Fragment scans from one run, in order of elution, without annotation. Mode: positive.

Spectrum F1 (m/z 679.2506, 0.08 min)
(365.1356,999)
(337.1042,399)
(366.1395,201)
(338.1080,120)
(367.1384,32)

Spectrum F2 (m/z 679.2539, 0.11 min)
(365.1358,999)
(337.1045,531)
(366.1418,189)
(338.1054,75)
(367.1434,28)
(622.0294,27)

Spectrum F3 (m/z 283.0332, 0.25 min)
(173.0295,999)
(185.0299,566)
(155.0194,523)
(161.0292,522)
(203.0407,448)
(143.0183,440)
(192.0551,346)
(183.0495,345)
(174.0358,318)
(221.0486,241)
(147.0403,233)
(119.0196,200)
(153.0392,199)
(138.0335,187)
(162.0365,187)
(127.0379,187)
(175.0284,169)
(167.0174,153)

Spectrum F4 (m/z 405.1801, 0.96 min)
(217.0743,999)
(245.0690,866)
(199.0638,464)
(263.0792,461)
(235.0846,349)
(246.0716,101)
(227.0603,76)
(218.0779,71)
(341.1640,60)
(264.0838,59)
(181.0553,53)
(143.1080,42)
(236.0915,30)
(323.1522,28)
(151.0470,25)
(200.0708,25)
(342.1694,23)

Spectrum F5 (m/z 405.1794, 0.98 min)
(245.0693,999)
(217.0744,970)
(263.0788,552)
(235.0852,491)
(199.0636,377)
(227.0597,117)
(246.0724,92)
(218.0757,82)
(341.1621,62)
(181.0555,48)
(236.0882,42)
(183.1008,39)
(264.0853,39)
(359.1656,36)
(125.0962,36)
(200.0672,35)
(249.0555,28)
(221.0670,28)

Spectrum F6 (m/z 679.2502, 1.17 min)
(365.1360,999)
(337.1056,582)
(366.1397,255)
(338.1072,129)
(367.1378,34)
(339.1124,30)

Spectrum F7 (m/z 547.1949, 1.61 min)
(337.1046,999)
(338.1075,156)
(233.0784,153)
(494.0001,37)
(339.1104,33)

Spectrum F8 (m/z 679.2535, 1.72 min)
(365.1360,999)
(337.1045,537)
(366.1400,226)
(338.1080,123)
(339.1130,31)
(367.1457,27)

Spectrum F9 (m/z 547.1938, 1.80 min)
(337.1036,999)
(338.1082,174)
(233.0803,128)
(339.1093,22)
(407.0553,22)

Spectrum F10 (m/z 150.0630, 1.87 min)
(105.0349,999)
(95.0494,339)
(77.0418,114)
(106.0405,63)
(150.0643,46)
(96.0537,43)

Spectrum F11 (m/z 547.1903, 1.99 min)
(337.1054,999)
(338.1093,259)
(233.0771,214)
(339.1138,51)
(149.0594,24)

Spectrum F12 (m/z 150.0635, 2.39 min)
(105.0355,999)
(95.0488,317)
(77.0398,132)
(78.0425,48)

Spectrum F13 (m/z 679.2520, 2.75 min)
(365.1359,999)
(337.1053,463)
(366.1417,209)
(338.1053,98)

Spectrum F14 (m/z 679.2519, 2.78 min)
(365.1362,999)
(337.1044,540)
(366.1372,249)
(338.1080,130)
(367.1416,38)

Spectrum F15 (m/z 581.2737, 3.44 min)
(267.1572,999)
(268.1610,143)
(337.1062,133)
(578.2343,33)
(265.1425,23)
(338.1082,20)

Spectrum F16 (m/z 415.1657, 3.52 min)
(263.0805,999)
(245.0702,950)
(227.0598,330)
(415.1678,101)
(264.0859,96)
(246.0735,88)
(209.0504,67)
(281.0901,60)
(173.0595,50)
(205.0870,49)
(217.0876,47)
(228.0641,38)
(265.0842,29)
(189.0430,29)
(247.0815,24)
(145.0633,23)
(171.0315,21)
(207.0569,21)

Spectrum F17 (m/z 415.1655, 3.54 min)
(263.0808,999)
(245.0707,964)
(227.0600,342)
(264.0849,127)
(246.0734,92)
(281.0943,72)
(415.1670,68)
(209.0473,52)
(205.0856,47)
(261.0383,35)
(189.0437,31)
(211.0935,31)
(217.0832,31)
(171.0339,31)
(173.0569,29)
(167.0668,26)
(207.0541,23)
(228.0611,22)

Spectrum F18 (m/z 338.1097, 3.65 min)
(338.1127,999)
(267.1565,405)
(170.0583,390)
(197.0129,297)
(336.1863,257)
(155.0363,235)
(172.9524,235)

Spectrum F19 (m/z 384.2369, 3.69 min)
(282.0839,999)
(105.0350,674)
(285.0656,597)
(149.0605,468)
(215.0240,422)
(267.0555,378)
(197.0145,296)
(179.0021,151)
(371.0818,138)
(230.0704,105)
(160.9926,90)
(106.0364,80)
(150.0596,63)
(163.0269,58)
(181.0407,52)
(249.0417,52)
(145.0167,47)
(286.0636,45)

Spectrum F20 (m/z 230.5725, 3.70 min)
(215.0235,999)
(105.0351,982)
(197.0132,627)
(149.0604,592)
(179.0021,380)
(160.9921,161)
(106.0380,109)
(95.0507,96)
(216.0272,88)
(150.0637,72)
(163.0290,65)
(198.0169,63)
(77.0402,58)
(181.0403,40)
(119.0013,34)
(145.0172,32)
(180.0056,30)
(56.9700,29)

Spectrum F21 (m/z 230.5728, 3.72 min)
(105.0351,999)
(215.0237,989)
(197.0130,684)
(149.0606,502)
(179.0028,356)
(160.9911,159)
(216.0269,119)
(95.0501,117)
(106.0381,99)
(150.0646,97)
(163.0289,69)
(77.0399,60)
(181.0388,53)
(198.0161,52)
(145.0190,45)
(137.0132,39)
(180.0068,37)
(56.9695,32)

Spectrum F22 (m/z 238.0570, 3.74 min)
(105.0353,999)
(150.9852,721)
(168.9958,310)
(149.0597,248)
(212.9858,200)
(95.0540,100)
(195.0116,94)
(194.9793,87)
(230.9954,80)
(106.0386,73)
(148.9903,57)
(177.0032,56)
(219.0802,47)
(187.0045,47)
(200.9859,47)
(166.9979,39)
(215.0229,39)
(151.9873,38)

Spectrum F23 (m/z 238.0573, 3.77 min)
(105.0360,999)
(150.9855,790)
(149.0598,416)
(168.9962,373)
(212.9851,243)
(106.0397,127)
(215.0239,126)
(230.9984,110)
(151.9906,95)
(194.9777,87)
(195.0091,80)
(160.9885,77)
(200.9850,67)
(167.0004,64)
(170.0006,58)
(182.9747,53)
(105.0707,51)
(126.9860,49)

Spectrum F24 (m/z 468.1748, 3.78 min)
(363.1298,999)
(105.0348,645)
(282.1009,462)
(267.0892,377)
(285.0660,297)
(229.0452,283)
(371.1194,264)
(215.0245,220)
(195.0678,218)
(258.0843,204)
(353.1069,198)
(149.0610,196)
(273.0735,192)
(261.1119,182)
(237.0815,180)
(215.0579,161)
(273.0958,157)
(228.0735,154)

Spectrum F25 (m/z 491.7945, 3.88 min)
(285.0662,999)
(267.0567,588)
(303.0319,482)
(89.0624,458)
(133.0879,421)
(215.0252,350)
(177.1136,338)
(279.1416,329)
(301.0971,285)
(251.1626,261)
(297.1489,248)
(233.0769,234)
(149.0583,222)
(197.0113,214)
(281.1375,209)
(285.0267,192)
(281.1720,188)
(265.1424,184)

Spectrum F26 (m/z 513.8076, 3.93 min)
(233.0813,999)
(133.0877,979)
(305.1381,778)
(89.0624,569)
(285.0688,491)
(215.0219,358)
(211.1726,309)
(105.0339,304)
(221.1392,280)
(277.1087,258)
(102.0687,250)
(234.0695,223)
(305.0972,211)
(177.1141,199)
(193.1577,191)
(267.0515,191)
(135.1183,189)
(303.0934,187)

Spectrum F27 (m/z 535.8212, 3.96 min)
(325.1262,999)
(133.0860,738)
(89.0609,594)
(144.0768,491)
(233.0816,434)
(285.0669,423)
(177.1127,362)
(166.0950,342)
(277.1014,328)
(215.0254,315)
(337.1106,261)
(221.1388,182)
(267.0526,180)
(102.0707,178)
(323.1573,173)

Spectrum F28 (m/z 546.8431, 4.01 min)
(337.1062,999)
(338.1102,188)
(233.0797,156)
(234.0825,24)
(89.0620,23)
(339.1092,21)

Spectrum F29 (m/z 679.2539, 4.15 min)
(365.1393,999)
(337.1081,618)
(366.1397,195)
(338.1103,89)
(367.1432,55)
(365.1906,48)
(633.2344,38)
(339.1115,21)
(366.0919,20)

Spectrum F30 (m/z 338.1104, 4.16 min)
(215.0245,999)
(338.1086,829)
(197.0121,496)
(105.0334,412)
(149.0587,327)
(336.1868,327)
(207.0594,255)
(285.0721,255)
(179.0011,251)

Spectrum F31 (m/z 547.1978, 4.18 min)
(337.1068,999)
(338.1101,232)
(233.0804,147)
(234.0843,23)
(339.1180,23)

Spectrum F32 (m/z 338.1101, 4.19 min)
(338.1095,999)
(247.0850,562)
(215.0234,536)
(107.0509,447)
(149.0615,445)
(105.0344,420)
(158.9980,409)
(197.0122,384)
(177.0068,303)
(336.1953,277)
(179.0052,262)
(167.0705,244)
(98.9741,234)
(116.9898,224)

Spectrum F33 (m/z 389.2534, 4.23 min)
(389.2520,999)
(217.0786,73)
(387.2398,65)
(333.1733,56)
(149.0615,51)
(282.0833,44)
(247.0855,40)
(285.0694,39)
(215.0240,38)
(197.0142,33)
(233.0803,31)
(163.0693,26)
(286.0740,26)
(137.0884,25)
(373.1983,25)
(305.0851,25)
(107.0515,25)
(251.0750,24)

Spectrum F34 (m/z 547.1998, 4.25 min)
(337.1065,999)
(338.1110,187)
(233.0795,149)
(335.1862,46)
(339.1113,24)

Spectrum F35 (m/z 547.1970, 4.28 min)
(337.1069,999)
(338.1103,188)
(233.0796,154)
(335.1871,32)
(234.0833,29)
(339.1137,26)

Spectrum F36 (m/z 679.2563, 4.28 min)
(365.1373,999)
(337.1080,644)
(366.1426,259)
(338.1065,102)
(365.1961,66)
(335.1883,51)
(363.2165,41)
(363.1866,33)
(367.1451,33)
(367.2187,20)

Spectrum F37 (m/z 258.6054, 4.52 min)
(105.0350,999)
(215.0246,785)
(197.0140,473)
(163.0767,420)
(179.0034,274)
(106.0386,121)
(160.9922,120)
(164.0795,63)
(216.0281,60)
(211.0302,54)
(95.0515,49)
(198.0183,46)
(233.0333,45)
(209.0711,30)
(112.9931,28)
(191.0608,26)
(180.0066,24)
(133.0170,23)

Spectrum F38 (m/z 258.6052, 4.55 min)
(105.0351,999)
(215.0245,690)
(197.0141,421)
(163.0765,356)
(179.0037,250)
(106.0387,112)
(160.9931,97)
(216.0275,61)
(164.0802,53)
(198.0171,52)
(95.0511,51)
(211.0305,49)
(233.0362,45)
(133.0181,41)
(77.0406,38)
(229.0413,36)
(209.0697,23)
(180.0069,22)

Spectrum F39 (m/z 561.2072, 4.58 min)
(323.0828,999)
(341.0936,779)
(313.0991,502)
(295.0879,364)
(215.0246,340)
(197.0135,192)
(342.0964,136)
(324.0869,130)
(179.0029,109)
(314.1007,88)
(261.1122,83)
(255.0564,66)
(296.0909,64)
(277.0758,39)
(325.0889,37)
(237.0457,36)
(160.9924,36)
(321.1678,33)

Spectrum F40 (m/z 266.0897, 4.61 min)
(150.9853,999)
(168.9976,459)
(105.0346,455)
(212.9872,354)
(209.0291,334)
(253.0178,318)
(148.9905,163)
(163.0770,130)
(151.9899,124)
(191.0165,107)
(132.9764,105)
(170.0004,103)
(235.0078,97)
(194.9752,95)
(230.9988,86)
(106.0390,85)
(200.9841,85)
(207.0158,70)

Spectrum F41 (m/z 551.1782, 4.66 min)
(331.0643,999)
(313.0991,924)
(295.0884,629)
(215.0249,425)
(333.0611,298)
(197.0142,297)
(313.0602,169)
(163.0774,159)
(332.0688,155)
(296.0937,155)
(515.1996,143)
(314.1035,127)
(179.0035,126)
(277.0773,88)
(255.0567,79)
(239.1293,58)
(160.9915,53)
(417.1242,49)

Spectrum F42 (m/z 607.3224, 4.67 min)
(387.2084,999)
(369.1986,404)
(388.2128,195)
(366.1426,94)
(370.2027,82)
(365.1378,78)
(351.1854,75)
(247.0882,65)
(287.1172,63)
(607.3237,57)
(261.1144,50)
(229.0789,40)
(269.1066,38)
(389.2124,31)
(367.1423,25)
(262.1167,22)
(391.2010,21)

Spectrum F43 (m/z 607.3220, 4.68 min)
(387.2091,999)
(369.1978,476)
(388.2124,210)
(366.1433,146)
(370.2023,124)
(365.1381,113)
(351.1869,96)
(607.3212,69)
(247.0868,66)
(287.1187,64)
(261.1100,59)
(389.2154,36)
(262.1150,34)
(269.1080,33)
(352.1890,30)
(371.2010,29)
(367.1532,22)

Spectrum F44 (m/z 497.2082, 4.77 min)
(261.1118,999)
(259.0962,621)
(262.1156,127)
(260.1005,83)
(497.2028,57)
(437.1819,51)
(377.1588,43)
(317.1393,24)
(175.1149,21)

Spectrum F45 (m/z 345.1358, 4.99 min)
(105.0356,999)
(163.0768,545)
(179.0720,253)
(149.0601,205)
(293.2138,183)
(135.0442,159)
(106.0388,114)
(193.1253,91)
(164.0826,85)
(125.0995,77)
(239.1060,61)
(229.0759,60)
(91.0565,57)
(141.0584,50)

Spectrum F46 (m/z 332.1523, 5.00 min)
(149.0611,999)
(105.0356,245)
(140.0155,151)
(150.0633,111)
(177.0319,69)
(105.0151,25)
(215.0272,23)

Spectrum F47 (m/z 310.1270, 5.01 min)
(166.9582,999)
(116.0180,321)
(118.0334,178)
(100.0232,120)
(184.9680,94)
(71.0148,89)
(167.9597,46)
(168.9550,44)
(235.0861,33)
(86.9921,31)
(205.1199,28)
(105.0348,23)
(215.0256,22)
(117.0203,20)

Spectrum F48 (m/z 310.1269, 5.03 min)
(166.9579,999)
(116.0179,366)
(118.0340,246)
(100.0236,95)
(184.9707,91)
(71.0154,91)
(167.9599,58)
(215.0255,56)
(105.0344,53)
(149.0616,52)
(197.0139,51)
(205.1233,49)
(107.0879,34)
(217.0757,26)
(135.0865,26)
(168.9574,24)
(123.0811,23)
(291.2027,23)

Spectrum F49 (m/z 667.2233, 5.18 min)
(353.1035,999)
(337.1083,521)
(354.1066,208)
(338.1111,144)
(622.0409,43)
(355.1101,38)
(339.1174,21)

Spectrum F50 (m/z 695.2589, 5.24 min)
(353.1035,999)
(365.1415,840)
(354.1097,244)
(367.1189,197)
(366.1466,149)
(337.1029,134)
(381.1344,120)
(455.1989,102)
(338.1102,68)
(365.1953,66)
(383.1278,57)
(369.0971,53)
(383.1731,44)

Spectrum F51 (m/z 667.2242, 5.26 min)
(353.1039,999)
(337.1093,805)
(609.2585,357)
(354.1065,210)
(227.1468,193)
(549.2396,176)
(338.1116,151)
(489.2160,113)
(335.2269,83)
(610.2615,78)
(169.1020,59)
(287.1670,55)
(228.1500,54)
(622.0340,50)
(429.1904,39)
(369.1783,38)
(339.1151,36)
(355.1077,35)

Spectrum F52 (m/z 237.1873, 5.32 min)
(105.0357,999)
(163.0774,332)
(95.0519,106)
(133.1038,94)
(151.1129,66)
(123.0473,53)
(120.0830,51)
(109.0649,41)
(215.0265,36)
(149.0620,35)

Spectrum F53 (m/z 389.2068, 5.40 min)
(105.0719,999)
(140.0071,416)
(237.0693,327)
(163.0086,302)
(219.0576,273)
(154.0031,254)
(121.0674,238)
(182.0363,213)
(265.0653,169)
(321.1270,164)
(149.0140,161)
(307.0038,161)
(208.9997,159)
(363.0639,138)
(210.0690,132)
(238.0963,95)
(114.0080,94)
(345.0557,92)

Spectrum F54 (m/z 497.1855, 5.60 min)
(497.1854,999)
(261.1129,203)
(233.0809,116)
(381.0983,77)
(215.0264,33)
(277.0716,19)
(105.0366,17)
(267.0519,15)
(285.0604,13)
(382.0999,12)
(262.1186,12)
(157.0873,12)

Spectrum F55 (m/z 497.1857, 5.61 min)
(497.1861,999)
(261.1137,190)
(233.0805,110)
(381.1013,81)
(382.1046,40)
(285.0676,27)
(157.0876,25)
(277.0714,24)
(197.0145,22)
(267.0612,19)
(234.0815,17)
(375.1430,17)
(262.1225,16)
(283.1783,14)
(105.0338,14)
(305.1036,13)
(215.0239,11)

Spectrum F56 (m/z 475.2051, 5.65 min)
(149.0623,999)
(105.0360,155)
(150.0648,131)
(257.1017,104)
(163.0753,91)
(193.0896,78)
(149.0302,74)
(261.1144,61)
(233.0798,54)
(361.1358,46)
(215.0283,42)
(262.1144,34)

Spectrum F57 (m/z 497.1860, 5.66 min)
(497.1859,999)
(233.0819,313)
(381.1007,309)
(382.1043,72)
(261.1138,61)
(234.0845,31)
(277.0709,24)
(105.0349,13)
(305.1039,13)
(383.1001,10)
(262.1200,9)
(157.0883,7)
(215.0267,7)
(129.0535,7)
(278.0752,7)
(285.0616,6)

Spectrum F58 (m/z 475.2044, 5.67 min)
(149.0613,999)
(105.0360,191)
(150.0649,159)
(257.0994,113)
(163.0765,112)
(233.0826,59)
(355.1792,58)
(361.1295,53)
(193.0908,43)
(261.1087,41)
(149.0259,35)
(197.0157,33)
(415.1989,31)

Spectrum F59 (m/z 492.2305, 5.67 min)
(149.0622,999)
(381.0989,468)
(233.0807,433)
(105.0360,158)
(277.0722,109)
(150.0679,87)
(215.0268,80)
(163.0788,76)
(489.2866,69)
(149.0228,68)
(285.0693,61)
(193.0872,47)
(129.0528,44)
(490.3178,42)
(261.1093,40)
(381.0556,37)

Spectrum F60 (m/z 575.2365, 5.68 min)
(337.1092,999)
(261.1133,471)
(338.1124,160)
(365.1402,145)
(262.1159,54)
(366.1488,34)
(335.2226,31)
(233.0796,28)
(339.1168,21)

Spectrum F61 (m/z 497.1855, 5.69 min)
(497.1856,999)
(233.0821,204)
(381.0993,197)
(277.0717,149)
(261.1125,78)
(129.0543,49)
(375.1470,43)
(382.1046,42)
(234.0848,24)
(278.0760,20)
(285.0695,16)
(262.1184,15)
(163.0771,14)
(376.1501,10)
(105.0371,10)
(157.0880,9)
(305.1032,9)
(161.0392,8)

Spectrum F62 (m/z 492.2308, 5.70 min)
(149.0616,999)
(233.0819,712)
(381.0984,615)
(163.0782,590)
(277.0750,400)
(149.0237,301)
(105.0357,286)
(285.0679,163)
(375.1442,163)
(489.2809,150)
(150.0648,139)
(129.0556,131)
(193.0910,115)
(263.0831,111)
(164.0782,108)
(261.1113,108)
(267.0608,84)

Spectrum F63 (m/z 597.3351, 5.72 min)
(597.3315,999)
(595.3596,268)
(409.2219,195)
(407.0582,194)
(189.1144,76)
(369.2031,64)
(438.2303,64)
(227.1265,60)
(437.2287,50)
(197.0129,46)
(410.2301,44)
(285.0670,40)
(337.1132,39)
(261.1141,38)
(125.0963,37)

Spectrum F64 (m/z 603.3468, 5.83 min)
(227.1316,999)
(365.1419,726)
(415.2389,616)
(397.2284,592)
(189.1153,365)
(261.1154,251)
(171.1048,225)
(366.1432,210)
(125.0969,200)
(416.2412,169)
(585.3310,155)
(567.3254,130)
(153.0915,123)
(228.1324,113)
(398.2332,111)
(245.1429,108)
(337.1088,86)
(549.3199,74)

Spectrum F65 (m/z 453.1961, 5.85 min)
(453.1967,999)
(105.0340,124)
(163.0802,101)
(285.0623,87)
(215.0254,70)
(125.0972,59)
(149.0625,55)
(451.2258,55)
(451.2702,54)
(197.0186,50)
(226.1332,50)

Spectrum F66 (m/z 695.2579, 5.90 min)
(381.1364,999)
(337.1078,307)
(382.1384,223)
(338.1144,45)
(369.2017,32)
(381.0717,26)
(335.2281,24)
(693.4329,24)
(383.1412,23)

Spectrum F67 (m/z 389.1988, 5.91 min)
(387.2785,999)
(389.1993,949)
(119.0517,193)
(197.0151,101)
(215.0294,85)
(369.1956,69)
(149.0624,67)
(233.0839,67)
(387.2167,61)
(149.0261,58)
(229.0827,54)
(273.1040,51)

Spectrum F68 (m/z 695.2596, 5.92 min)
(381.1369,999)
(337.1085,311)
(382.1414,183)
(335.2260,66)
(693.4570,38)
(693.3561,30)
(338.1101,29)
(369.1983,26)
(335.1852,21)

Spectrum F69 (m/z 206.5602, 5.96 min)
(105.0366,999)
(197.0137,821)
(179.0052,424)
(95.0518,274)
(160.9927,163)
(150.9865,142)
(168.9986,137)
(106.0362,121)
(77.0416,110)
(117.0060,72)

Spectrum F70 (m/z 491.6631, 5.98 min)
(334.1013,999)
(149.0622,521)
(105.0358,291)
(475.1148,285)
(371.0862,123)
(335.1040,117)
(215.0262,91)
(389.0967,84)
(285.0688,82)
(476.1180,80)
(197.0154,58)
(150.0656,55)
(267.0584,50)
(345.0702,32)
(179.0048,29)
(273.0811,27)
(106.0394,25)
(372.0899,25)

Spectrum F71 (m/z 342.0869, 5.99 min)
(105.0356,999)
(149.0621,821)
(239.0029,293)
(283.0294,283)
(212.9868,235)
(150.9871,202)
(195.0128,128)
(106.0390,89)
(230.9988,89)
(163.0771,84)
(168.9970,79)
(150.0667,77)
(265.0120,56)
(194.9777,53)
(95.0519,53)
(257.0137,43)
(177.0054,37)
(220.9935,35)

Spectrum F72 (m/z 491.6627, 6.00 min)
(334.1010,999)
(149.0620,509)
(105.0357,281)
(475.1139,268)
(335.1035,118)
(371.0858,115)
(215.0260,99)
(389.0966,86)
(285.0688,78)
(476.1169,76)
(197.0154,58)
(267.0577,54)
(150.0651,52)
(179.0043,29)
(345.0695,29)
(273.0808,25)
(106.0394,23)
(336.0973,23)

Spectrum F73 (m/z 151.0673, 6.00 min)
(105.0375,999)
(95.0514,311)
(77.0412,200)
(149.0621,180)
(106.0403,158)
(96.0550,33)

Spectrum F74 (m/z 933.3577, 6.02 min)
(619.2348,999)
(620.2383,337)
(637.2453,109)
(621.2365,107)
(469.0554,81)
(638.2488,35)
(622.2382,21)

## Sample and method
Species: Homo sapiens
Mass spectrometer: maXis
Preparation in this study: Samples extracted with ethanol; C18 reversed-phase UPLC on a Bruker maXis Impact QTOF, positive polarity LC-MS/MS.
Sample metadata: clinical group: healthy late preterm infant; material: skin swab; method: C18 RP-UPLC maXis Impact positive mode
